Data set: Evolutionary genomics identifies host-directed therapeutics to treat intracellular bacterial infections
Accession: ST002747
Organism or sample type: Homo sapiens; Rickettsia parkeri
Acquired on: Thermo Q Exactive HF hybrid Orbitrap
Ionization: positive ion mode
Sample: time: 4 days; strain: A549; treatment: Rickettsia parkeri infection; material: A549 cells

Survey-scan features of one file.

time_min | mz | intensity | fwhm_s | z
12.22 | 1181.1159 | 1.5e6 | 3 | 1
12.22 | 1014.9841 | 1.3e6 | 5 | 1
12.22 | 1273.1052 | 9.0e5 | 3 | 1
12.22 | 526.4320 | 8.6e5 | 79 | -
12.22 | 677.6812 | 8.4e5 | 4 | 1
12.22 | 1149.0446 | 8.1e5 | 5 | 1
12.22 | 1121.0598 | 8.0e5 | 2 | 1
12.23 | 1129.0840 | 4.3e6 | 3 | 1
12.23 | 962.9508 | 3.0e6 | 3 | 1
12.23 | 1104.0717 | 1.8e6 | 3 | 1
12.23 | 1090.0556 | 1.7e6 | 3 | 1
12.23 | 419.3161 | 8.0e5 | 43 | -
12.24 | 549.5080 | 3.1e6 | 31 | -
12.24 | 1085.0162 | 2.4e6 | 2 | 1
12.24 | 1040.9960 | 1.0e6 | 4 | 1
12.24 | 225.2095 | 8.9e5 | 41 | -
12.25 | 1028.9935 | 6.8e6 | 5 | 1
12.25 | 1074.0666 | 2.0e6 | 2 | -
12.25 | 1059.0006 | 1.9e6 | 3 | 1
12.26 | 1047.0467 | 3.8e6 | 2 | 1
12.26 | 1087.0788 | 2.9e6 | 3 | 1
12.26 | 1113.0928 | 1.1e6 | 3 | 1
12.26 | 1007.9335 | 8.5e5 | 2 | 1
12.26 | 1195.1320 | 8.1e5 | 3 | 1
12.26 | 1209.1494 | 7.9e5 | 3 | 1
12.27 | 1125.0501 | 6.0e6 | 2 | 1
12.27 | 1331.2516 | 4.6e6 | 2 | 1
12.27 | 1061.0605 | 4.2e6 | 3 | 1
12.27 | 950.9489 | 3.7e6 | 2 | 1
12.27 | 1055.0089 | 3.6e6 | 4 | 1
12.27 | 1169.1158 | 2.5e6 | 3 | 1
12.27 | 1183.1316 | 2.5e6 | 3 | 1
12.27 | 1081.0230 | 1.3e6 | 6 | 1
12.27 | 981.9196 | 1.1e6 | 2 | 1
12.27 | 1021.0304 | 8.7e5 | 2 | 1
12.27 | 506.4213 | 7.8e5 | 53 | -
12.27 | 1073.0183 | 8.6e6 | 3 | 1
12.27 | 1143.0993 | 1.6e6 | 3 | 1
12.27 | 1157.1153 | 1.6e6 | 3 | 1
12.27 | 1016.9990 | 9.4e5 | 3 | 1
12.28 | 612.5570 | 1.5e6 | 79 | -
12.28 | 990.9830 | 8.8e5 | 4 | 1
12.29 | 1113.0461 | 1.1e6 | 2 | 1
12.30 | 1057.0243 | 1.5e6 | 5 | 1
12.30 | 1031.0110 | 3.6e6 | 3 | 1
12.30 | 1115.1081 | 9.6e5 | 3 | 1
12.31 | 1127.0669 | 5.1e6 | 3 | 1
12.31 | 1005.9993 | 2.0e6 | 3 | 1
12.31 | 1211.1633 | 1.1e6 | 3 | 1
12.31 | 1197.1476 | 1.1e6 | 3 | 1
12.31 | 492.4055 | 1.1e6 | 51 | -
12.31 | 1153.0805 | 8.9e5 | 2 | 1
12.32 | 1102.0528 | 3.0e6 | 2 | 1
12.32 | 1399.3151 | 2.4e6 | 2 | 1
12.32 | 1171.1271 | 9.1e5 | 6 | 1
12.33 | 1186.1509 | 8.3e5 | 2 | 1
12.36 | 1130.0848 | 9.5e5 | 3 | -
12.54 | 230.1754 | 9.7e5 | 43 | 1
12.61 | 228.1053 | 1.8e6 | 34 | 1
12.72 | 235.2383 | 9.2e5 | 6 | 1
12.73 | 353.1574 | 1.4e6 | 3 | 1
12.73 | 397.1838 | 1.1e6 | 4 | 1
12.73 | 368.4255 | 8.5e5 | 3 | 1
12.74 | 226.9518 | 1.7e6 | 3 | -
12.74 | 430.9144 | 1.4e6 | 2 | 1
12.74 | 362.9266 | 8.7e5 | 2 | -
12.74 | 498.9020 | 8.1e5 | 2 | -
12.75 | 242.1210 | 9.0e5 | 3 | 1
12.75 | 245.2703 | 8.7e5 | 2 | 1
